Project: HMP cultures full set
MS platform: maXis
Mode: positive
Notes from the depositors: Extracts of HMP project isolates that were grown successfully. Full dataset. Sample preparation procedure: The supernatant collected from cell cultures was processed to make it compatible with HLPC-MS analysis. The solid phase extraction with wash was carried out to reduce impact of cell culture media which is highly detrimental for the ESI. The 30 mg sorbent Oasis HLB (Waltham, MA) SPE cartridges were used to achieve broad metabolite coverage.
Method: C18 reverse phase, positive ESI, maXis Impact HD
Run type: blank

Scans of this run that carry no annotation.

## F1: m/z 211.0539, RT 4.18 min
84.9130 [3%]  86.0531 [33%]  98.0117 [8%]  102.9930 [5%]  125.9259 [2%]
127.0185 [3%]  136.9284 [3%]  138.0645 [2%]  140.0842 [4%]  143.9375 [2%]
155.0822 [3%]  164.0151 [3%]  168.0270 [4%]  183.0668 [4%]  193.0770 [2%]
194.0273 [3%]  205.9456 [3%]  211.0535 [100%]

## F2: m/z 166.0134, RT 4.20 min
84.9162 [10%]  92.0146 [2%]  93.0260 [2%]  103.0042 [2%]  106.9950 [4%]
119.8480 [1%]  120.0255 [100%]  120.8626 [2%]  121.0281 [13%]  124.0345 [2%]
125.9259 [4%]  130.9880 [7%]  139.9759 [2%]  142.9857 [2%]  143.9353 [2%]
148.9941 [8%]  155.8623 [1%]  166.0131 [27%]

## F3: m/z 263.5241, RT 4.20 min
83.9105 [16%]  84.0020 [100%]  86.0532 [22%]  87.0554 [32%]  87.9919 [14%]
102.0056 [13%]  110.0190 [93%]  158.9746 [14%]  165.9884 [14%]  168.9895 [21%]
171.0332 [16%]  195.8762 [19%]  198.0461 [14%]  199.0283 [54%]  206.9596 [16%]
210.0281 [22%]  227.0135 [46%]  241.0168 [15%]

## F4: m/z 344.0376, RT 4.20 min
107.0023 [8%]  114.0071 [8%]  116.0223 [11%]  166.9420 [13%]  167.9937 [9%]
172.8203 [9%]  199.0247 [17%]  200.0285 [9%]  214.9792 [11%]  227.0049 [44%]
230.0332 [12%]  245.0563 [9%]  253.0192 [9%]  303.1085 [11%]  318.9254 [16%]
326.0407 [12%]  329.8631 [11%]  344.0381 [100%]

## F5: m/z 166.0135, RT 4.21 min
84.9147 [11%]  93.0237 [4%]  102.0024 [3%]  102.9152 [3%]  103.0048 [6%]
104.9750 [5%]  106.0222 [3%]  120.0249 [100%]  120.9116 [2%]  121.0114 [3%]
121.0279 [10%]  124.0369 [4%]  125.9308 [7%]  147.0287 [3%]  148.9932 [12%]
162.9443 [3%]  163.9511 [4%]  166.0125 [20%]

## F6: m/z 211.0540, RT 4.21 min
86.0510 [8%]  98.0132 [6%]  98.9988 [6%]  99.0133 [8%]  114.0374 [10%]
119.9986 [5%]  122.9956 [5%]  130.9413 [5%]  138.0686 [8%]  154.0035 [12%]
155.0882 [6%]  165.0630 [7%]  169.9981 [6%]  172.8732 [5%]  183.0732 [5%]
201.0448 [6%]  208.0432 [6%]  211.0538 [100%]

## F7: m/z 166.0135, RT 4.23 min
79.0148 [3%]  80.9935 [5%]  81.0266 [3%]  84.9167 [16%]  88.9092 [3%]
98.0122 [4%]  102.9213 [4%]  103.0063 [3%]  105.0117 [3%]  114.9130 [3%]
115.9482 [3%]  120.0243 [100%]  121.0278 [10%]  122.9380 [4%]  124.0280 [3%]
143.9326 [3%]  148.0247 [4%]  166.0130 [28%]

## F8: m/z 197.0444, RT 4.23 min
81.0260 [8%]  100.0261 [7%]  107.0331 [7%]  120.0243 [10%]  124.0578 [7%]
130.0278 [10%]  154.0053 [12%]  155.0394 [7%]  169.0611 [6%]  173.0718 [8%]
174.9205 [3%]  185.9459 [6%]  191.0557 [5%]  197.0433 [100%]

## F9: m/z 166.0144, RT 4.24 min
84.9164 [23%]  103.0038 [3%]  104.0082 [3%]  120.0257 [100%]  120.1306 [4%]
120.9239 [3%]  121.0106 [4%]  121.0341 [2%]  124.9653 [3%]  125.9315 [5%]
130.9934 [9%]  139.0601 [5%]  139.9862 [3%]  143.9329 [5%]  143.9887 [3%]
148.9951 [6%]  161.9377 [6%]  166.0131 [25%]

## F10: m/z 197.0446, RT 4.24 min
74.8928 [5%]  92.9883 [4%]  98.0108 [34%]  100.0254 [10%]  115.8991 [8%]
124.0620 [7%]  125.9679 [4%]  135.8862 [3%]  141.0383 [5%]  169.0572 [12%]
173.0586 [12%]  182.0012 [6%]  186.9299 [7%]  191.0582 [4%]  193.0653 [4%]
197.0456 [100%]

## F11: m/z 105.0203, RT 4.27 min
79.0122 [20%]  89.9762 [4%]  105.0203 [100%]

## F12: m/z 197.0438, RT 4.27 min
84.9160 [7%]  91.0080 [14%]  98.0097 [9%]  100.0241 [6%]  116.9094 [10%]
116.9310 [7%]  123.9685 [10%]  124.0569 [10%]  126.9164 [8%]  136.8690 [13%]
151.0552 [8%]  152.0426 [8%]  154.0070 [10%]  169.0641 [15%]  173.9779 [9%]
174.9220 [10%]  192.9208 [7%]  197.0436 [100%]

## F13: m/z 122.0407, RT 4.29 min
79.0141 [19%]  88.0422 [5%]  103.0031 [2%]  105.0192 [100%]  106.0268 [4%]
122.0391 [31%]

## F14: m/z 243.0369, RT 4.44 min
84.0386 [8%]  87.9956 [7%]  91.0085 [7%]  111.9472 [7%]  113.9895 [9%]
120.0282 [7%]  129.0467 [7%]  147.0487 [11%]  154.0060 [8%]  159.9653 [10%]
178.0773 [11%]  181.0204 [35%]  188.9945 [8%]  190.9435 [8%]  197.0442 [8%]
214.9483 [9%]  225.0702 [18%]  243.0370 [100%]

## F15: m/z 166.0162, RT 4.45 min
84.9177 [19%]  93.0221 [2%]  94.0271 [1%]  98.9701 [4%]  103.0080 [7%]
107.0103 [4%]  113.0012 [3%]  119.9893 [2%]  120.0263 [100%]  121.0302 [7%]
125.9334 [2%]  130.9880 [4%]  139.0616 [3%]  144.9246 [3%]  148.9918 [8%]
163.9857 [2%]  166.0165 [36%]

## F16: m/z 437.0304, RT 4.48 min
114.9848 [4%]  115.9833 [4%]  116.0201 [5%]  136.0163 [21%]  156.9576 [5%]
181.0130 [4%]  201.0444 [4%]  203.0182 [100%]  204.0159 [11%]  207.0298 [11%]
253.9107 [5%]  272.9508 [7%]  274.8802 [7%]  298.8926 [4%]  322.7960 [4%]
338.8400 [6%]  344.8980 [5%]  419.8317 [5%]

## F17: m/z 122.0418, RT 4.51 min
79.0145 [13%]  105.0211 [100%]  106.0236 [22%]  111.9871 [4%]  113.9155 [5%]
122.0414 [40%]

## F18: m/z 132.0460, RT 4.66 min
86.0559 [100%]  87.0619 [13%]  87.9630 [10%]  87.9993 [9%]  89.9734 [11%]
106.9622 [7%]  132.0460 [89%]

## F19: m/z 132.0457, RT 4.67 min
74.8935 [4%]  86.0553 [100%]  87.0582 [11%]  89.9040 [8%]  132.0473 [29%]

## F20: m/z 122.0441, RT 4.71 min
79.0182 [5%]  103.0083 [4%]  105.0228 [100%]  106.0266 [23%]  122.0432 [30%]

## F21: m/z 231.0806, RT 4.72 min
86.0553 [100%]  87.0607 [8%]  116.0182 [7%]  117.0255 [9%]  120.0342 [15%]
144.8551 [8%]  155.0530 [7%]  165.9626 [10%]  169.0106 [7%]  175.9664 [12%]
182.0280 [12%]  186.0910 [10%]  212.9799 [5%]

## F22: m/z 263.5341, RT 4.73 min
84.0043 [76%]  85.0084 [14%]  87.0706 [10%]  102.0101 [22%]  110.0240 [100%]
113.0220 [11%]  141.0060 [14%]  143.0103 [14%]  143.0605 [18%]  148.9294 [11%]
154.8807 [12%]  160.9652 [17%]  168.0761 [12%]  169.0014 [12%]  170.0225 [15%]
199.0558 [9%]  227.0284 [56%]  251.0505 [20%]

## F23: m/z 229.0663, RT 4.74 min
86.0548 [100%]  112.9871 [10%]  116.0197 [16%]  119.9254 [8%]  125.0183 [12%]
125.9355 [9%]  130.0300 [9%]  143.8842 [10%]  156.9950 [10%]  183.0397 [5%]
183.0767 [6%]  184.8482 [10%]  203.0547 [9%]  211.0266 [7%]  229.0673 [72%]

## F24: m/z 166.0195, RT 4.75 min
78.9175 [2%]  84.9185 [9%]  93.0275 [6%]  102.9247 [3%]  103.0051 [7%]
119.0197 [1%]  120.0292 [100%]  121.0298 [8%]  124.0381 [5%]  130.9913 [2%]
131.9977 [2%]  143.9373 [3%]  148.0033 [2%]  148.0273 [2%]  148.9980 [13%]
151.9965 [8%]  161.9422 [2%]  166.0199 [21%]

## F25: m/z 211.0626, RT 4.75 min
74.9396 [5%]  86.0542 [17%]  87.0550 [8%]  91.0135 [8%]  98.0140 [5%]
114.0441 [8%]  138.0686 [6%]  145.9412 [5%]  150.9747 [7%]  154.0142 [8%]
155.0983 [7%]  168.0739 [5%]  179.9549 [7%]  183.0556 [5%]  195.0553 [7%]
208.9113 [4%]  211.0615 [100%]

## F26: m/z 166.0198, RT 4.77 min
74.8959 [6%]  84.9192 [25%]  107.0009 [7%]  108.0181 [4%]  111.0669 [4%]
120.0288 [100%]  121.0350 [8%]  121.9871 [6%]  123.0524 [5%]  129.0416 [5%]
130.9973 [5%]  139.0506 [4%]  143.9365 [6%]  149.0002 [5%]  149.9983 [5%]
156.0156 [4%]  161.9463 [6%]  166.0190 [25%]

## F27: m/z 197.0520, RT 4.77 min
74.9703 [5%]  98.0144 [11%]  102.9265 [4%]  112.0601 [6%]  115.9114 [4%]
127.0341 [4%]  132.0262 [3%]  136.9778 [3%]  139.0190 [3%]  140.8941 [2%]
152.0440 [5%]  154.0060 [3%]  167.0495 [3%]  169.0728 [12%]  180.0178 [4%]
197.0514 [100%]

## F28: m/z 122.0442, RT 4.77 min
79.0140 [4%]  103.0074 [12%]  105.0237 [100%]  106.0272 [12%]  122.0446 [39%]

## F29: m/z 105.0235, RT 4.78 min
79.0154 [10%]  80.0192 [5%]  80.9966 [6%]  102.9933 [6%]  105.0230 [100%]

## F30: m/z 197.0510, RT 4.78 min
104.0292 [8%]  109.0512 [7%]  112.8879 [10%]  115.9070 [6%]  122.9420 [10%]
124.0561 [9%]  127.0346 [10%]  141.8867 [5%]  145.9938 [8%]  154.0130 [7%]
167.9681 [7%]  169.0676 [12%]  180.8911 [9%]  181.0222 [8%]  191.8845 [6%]
197.0511 [100%]

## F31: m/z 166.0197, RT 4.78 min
84.9200 [10%]  109.0247 [4%]  120.0289 [100%]  120.0522 [3%]  123.0384 [6%]
125.9316 [5%]  130.9484 [3%]  138.8976 [5%]  143.9400 [6%]  161.9348 [4%]
166.0186 [16%]

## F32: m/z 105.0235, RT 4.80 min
79.0137 [14%]  103.0102 [20%]  105.0228 [100%]

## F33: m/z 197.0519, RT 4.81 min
96.0435 [8%]  98.0144 [15%]  124.0580 [6%]  126.9216 [5%]  136.9898 [7%]
153.0772 [9%]  154.0115 [7%]  154.9241 [7%]  155.0130 [6%]  164.9347 [5%]
169.0296 [9%]  169.0614 [8%]  174.9049 [6%]  197.0520 [100%]

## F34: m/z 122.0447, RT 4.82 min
79.0136 [3%]  80.0120 [4%]  102.9249 [3%]  103.0100 [2%]  105.0238 [100%]
106.0292 [11%]  122.0460 [14%]

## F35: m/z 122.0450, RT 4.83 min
79.0181 [3%]  104.0064 [3%]  105.0226 [100%]  106.0254 [3%]  122.0418 [21%]

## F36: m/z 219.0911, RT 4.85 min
83.0429 [7%]  95.0101 [6%]  98.9309 [6%]  99.0204 [5%]  119.0344 [7%]
132.0432 [4%]  145.0344 [5%]  161.0628 [5%]  165.9936 [4%]  176.9392 [4%]
179.0304 [8%]  185.0156 [5%]  194.0089 [5%]  194.8903 [8%]  195.8934 [4%]
201.0334 [4%]  203.0677 [10%]  219.0897 [100%]

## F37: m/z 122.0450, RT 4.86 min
77.0040 [4%]  103.0089 [3%]  105.0003 [4%]  105.0242 [100%]  106.0254 [19%]
107.0434 [3%]  118.9244 [4%]  122.0431 [28%]

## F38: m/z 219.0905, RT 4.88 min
118.8701 [7%]  143.9401 [8%]  148.9638 [5%]  156.0369 [9%]  159.0522 [7%]
173.0677 [6%]  189.0682 [9%]  199.8879 [8%]  202.0231 [7%]  202.9482 [7%]
214.9413 [10%]  219.0896 [100%]

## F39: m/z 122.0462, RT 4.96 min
79.0158 [11%]  84.0425 [2%]  95.0096 [2%]  103.0102 [5%]  104.9828 [3%]
105.0244 [100%]  106.0281 [6%]  122.0454 [33%]

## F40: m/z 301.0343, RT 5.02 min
74.8965 [7%]  84.0080 [8%]  120.9946 [9%]  148.8427 [8%]  169.9265 [8%]
224.8866 [7%]  231.9121 [4%]  237.9417 [6%]  241.1279 [5%]  252.9953 [8%]
253.9718 [11%]  274.8141 [4%]  278.9810 [6%]  282.1756 [6%]  294.9073 [5%]
296.9605 [6%]  301.0323 [100%]

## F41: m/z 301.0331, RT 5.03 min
86.0554 [7%]  129.9987 [14%]  154.8864 [16%]  174.9253 [8%]  180.0354 [8%]
187.8769 [8%]  196.8741 [7%]  198.8675 [11%]  218.9518 [14%]  222.7919 [8%]
229.8828 [11%]  242.0246 [12%]  244.9805 [14%]  263.9828 [11%]  277.0146 [11%]
277.9745 [7%]  299.0431 [10%]  301.0342 [100%]

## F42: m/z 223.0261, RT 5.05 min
92.0065 [10%]  102.0022 [8%]  103.0106 [8%]  105.0297 [10%]  120.0307 [100%]
121.0336 [18%]  124.0360 [8%]  137.0139 [8%]  137.0591 [13%]  149.0128 [9%]
176.0258 [9%]  178.0191 [13%]  189.0927 [10%]  216.0478 [9%]  223.0242 [5%]

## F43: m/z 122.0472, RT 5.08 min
79.0130 [3%]  80.9962 [4%]  104.9829 [1%]  105.0007 [2%]  105.0264 [100%]
106.0357 [13%]  122.0474 [22%]

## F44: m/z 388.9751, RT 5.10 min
148.9864 [27%]  166.9943 [42%]  167.9925 [19%]  187.0396 [36%]  190.9279 [24%]
204.9352 [14%]  206.9586 [35%]  208.9357 [57%]  222.9832 [100%]  223.9851 [19%]
224.9606 [97%]  224.9827 [47%]  225.9661 [32%]  226.9312 [15%]  230.9367 [12%]
264.9273 [27%]  284.9142 [15%]  298.9592 [45%]

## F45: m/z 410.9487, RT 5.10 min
84.0053 [5%]  89.0145 [5%]  118.0368 [5%]  128.9305 [4%]  139.0569 [4%]
146.8829 [4%]  148.9530 [3%]  152.8964 [4%]  154.0273 [3%]  208.8121 [4%]
223.8985 [4%]  253.9600 [4%]  273.0903 [4%]  299.9300 [4%]  322.3305 [4%]
352.8091 [4%]  367.8501 [5%]  410.9475 [100%]

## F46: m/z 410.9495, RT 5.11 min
130.9547 [4%]  139.9302 [5%]  176.9901 [4%]  200.0305 [4%]  216.9516 [4%]
219.9647 [6%]  226.0334 [4%]  245.9981 [4%]  258.8693 [5%]  266.9826 [4%]
290.7600 [4%]  308.9084 [4%]  335.7913 [4%]  342.0215 [4%]  349.0323 [5%]
354.3306 [5%]  374.0768 [6%]  410.9479 [100%]

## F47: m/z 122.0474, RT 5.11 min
79.0181 [8%]  103.0102 [3%]  105.0255 [100%]  106.0281 [11%]  122.0465 [12%]

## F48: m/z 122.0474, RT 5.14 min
79.0195 [8%]  80.8847 [4%]  103.0137 [6%]  105.0026 [4%]  105.0258 [100%]
106.0220 [10%]  122.0484 [38%]

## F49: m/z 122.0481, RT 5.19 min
87.9848 [7%]  94.0158 [7%]  95.0122 [9%]  103.0124 [10%]  104.8782 [6%]
105.0257 [100%]  106.0357 [10%]  106.8571 [3%]  111.9951 [6%]  122.0498 [36%]

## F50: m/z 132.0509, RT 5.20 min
86.0591 [100%]  93.9668 [7%]  96.9672 [13%]  115.9203 [6%]  132.0520 [41%]

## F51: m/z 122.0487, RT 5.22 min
79.0201 [12%]  87.9839 [7%]  102.9993 [5%]  104.9929 [6%]  105.0259 [100%]
106.0075 [4%]  106.0288 [11%]  106.8450 [3%]  110.9294 [7%]  113.9238 [4%]
122.0473 [33%]

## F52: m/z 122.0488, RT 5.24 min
99.9021 [3%]  103.0150 [4%]  105.0274 [100%]  106.0306 [22%]  122.0473 [45%]

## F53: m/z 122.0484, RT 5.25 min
103.0117 [5%]  104.0179 [4%]  105.0267 [100%]  122.0482 [34%]

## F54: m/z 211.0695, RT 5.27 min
84.9234 [2%]  86.0589 [8%]  98.0191 [11%]  104.9930 [2%]  107.0093 [2%]
114.0472 [2%]  136.9683 [4%]  153.0133 [3%]  164.0673 [3%]  176.9454 [3%]
183.0850 [10%]  205.9582 [3%]  211.0688 [100%]

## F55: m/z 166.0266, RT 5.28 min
84.9226 [17%]  102.9271 [6%]  110.0284 [4%]  120.0331 [100%]  121.0365 [6%]
124.0369 [5%]  125.9386 [4%]  144.9955 [6%]  148.9580 [9%]  149.0069 [4%]
155.0251 [7%]  156.9513 [5%]  161.9464 [4%]  166.0238 [26%]

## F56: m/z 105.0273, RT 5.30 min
77.0061 [7%]  79.0167 [10%]  94.0584 [5%]  103.0143 [17%]  105.0270 [100%]

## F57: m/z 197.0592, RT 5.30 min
84.9232 [10%]  98.0233 [18%]  115.9122 [14%]  123.0695 [13%]  124.0634 [11%]
138.0163 [12%]  154.8909 [10%]  155.0128 [17%]  156.9070 [8%]  169.0719 [19%]
170.0717 [5%]  192.9667 [16%]  197.0588 [100%]

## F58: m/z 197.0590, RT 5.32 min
80.9133 [15%]  82.9105 [7%]  84.9206 [10%]  97.9798 [6%]  98.0187 [20%]
154.0219 [10%]  169.0754 [14%]  170.0805 [10%]  172.9111 [11%]  179.9989 [6%]
192.9348 [7%]  197.0594 [100%]

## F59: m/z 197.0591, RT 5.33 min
95.0114 [11%]  98.0141 [7%]  100.0304 [9%]  141.8833 [5%]  152.0559 [9%]
155.9552 [16%]  169.0671 [14%]  171.0790 [7%]  178.0259 [8%]  179.0207 [8%]
193.9147 [6%]  197.0583 [100%]

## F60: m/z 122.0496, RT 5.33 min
79.0202 [17%]  103.0113 [8%]  105.0275 [100%]  105.8992 [3%]  106.0311 [5%]
106.1300 [3%]  117.9079 [4%]  119.0229 [3%]  122.0482 [11%]

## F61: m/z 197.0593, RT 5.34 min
99.0517 [7%]  100.0342 [11%]  101.9431 [9%]  118.8725 [5%]  124.0618 [5%]
152.0504 [8%]  154.0191 [9%]  169.0748 [8%]  169.9949 [10%]  173.9404 [10%]
174.9232 [8%]  182.0422 [9%]  197.0574 [100%]

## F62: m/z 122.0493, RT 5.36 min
79.0188 [7%]  105.0276 [100%]  106.0311 [10%]  122.0491 [12%]

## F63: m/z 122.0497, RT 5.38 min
79.0201 [16%]  105.0280 [100%]  106.0323 [4%]  122.0489 [37%]

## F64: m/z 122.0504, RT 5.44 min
79.0193 [9%]  79.0517 [5%]  105.0275 [100%]  105.0997 [12%]  106.0321 [6%]
106.9601 [3%]  122.0488 [25%]

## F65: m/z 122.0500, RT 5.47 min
105.0086 [7%]  105.0295 [100%]  106.0076 [5%]  106.0334 [16%]  122.0519 [44%]

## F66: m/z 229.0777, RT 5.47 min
86.0366 [10%]  86.0614 [49%]  104.8985 [5%]  118.0408 [11%]  144.8716 [12%]
148.9577 [7%]  163.8770 [8%]  179.0557 [5%]  181.0369 [14%]  181.9160 [6%]
182.0354 [6%]  182.0825 [7%]  183.0756 [8%]  193.0925 [8%]  200.0728 [4%]
219.0966 [4%]  229.0759 [100%]

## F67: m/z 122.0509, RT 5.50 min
79.0194 [13%]  96.9527 [4%]  103.0042 [5%]  105.0283 [100%]  106.0336 [4%]
122.0529 [34%]

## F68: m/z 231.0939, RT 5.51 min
86.0604 [100%]  107.0444 [5%]  113.0236 [4%]  118.8762 [8%]  131.0184 [12%]
136.8761 [12%]  143.0712 [13%]  167.8917 [8%]  170.9362 [8%]  185.1028 [9%]
194.0835 [6%]  199.0541 [12%]  203.9331 [7%]  208.8423 [8%]  212.0417 [7%]
224.9675 [7%]  231.0926 [15%]

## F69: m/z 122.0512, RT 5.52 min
79.0233 [4%]  103.0154 [3%]  105.0028 [2%]  105.0283 [100%]  106.0285 [11%]
118.9210 [3%]  122.0518 [29%]

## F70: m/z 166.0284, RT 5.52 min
77.0035 [3%]  84.9219 [11%]  103.0140 [6%]  107.0081 [4%]  120.0134 [2%]
120.0358 [100%]  120.9342 [3%]  121.0426 [10%]  122.0294 [4%]  129.0093 [3%]
132.0034 [4%]  139.0323 [3%]  139.0735 [7%]  143.9477 [3%]  148.0219 [3%]
149.0090 [8%]  150.0020 [5%]  166.0281 [32%]

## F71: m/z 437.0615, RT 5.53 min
136.0239 [21%]  147.9943 [8%]  203.0362 [100%]  203.1079 [8%]  204.0405 [10%]
207.0435 [11%]  208.9464 [8%]  219.9703 [8%]  236.9138 [10%]  251.9101 [12%]
272.9933 [8%]  309.9173 [11%]  314.9789 [8%]  325.0573 [10%]  388.8676 [10%]
391.4688 [11%]  398.8633 [11%]  412.9022 [11%]

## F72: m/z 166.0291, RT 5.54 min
74.9019 [2%]  84.9246 [15%]  93.0317 [3%]  102.9317 [3%]  102.9624 [3%]
103.0137 [8%]  106.9102 [3%]  119.0042 [4%]  120.0368 [100%]  121.0402 [13%]
125.9353 [4%]  131.0007 [2%]  131.9597 [3%]  139.0686 [4%]  143.9452 [6%]
149.0026 [6%]  162.9724 [5%]  166.0318 [12%]

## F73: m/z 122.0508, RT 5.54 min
79.0211 [12%]  103.0160 [13%]  104.9003 [4%]  104.9928 [4%]  105.0303 [100%]
106.0323 [6%]  122.0498 [26%]

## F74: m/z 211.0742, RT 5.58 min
86.0591 [12%]  98.0188 [14%]  104.9966 [11%]  110.0288 [6%]  112.9161 [11%]
123.0682 [8%]  148.9605 [3%]  154.0191 [5%]  160.9554 [6%]  166.0318 [7%]
183.0869 [16%]  197.9904 [9%]  209.0217 [5%]  211.0758 [100%]
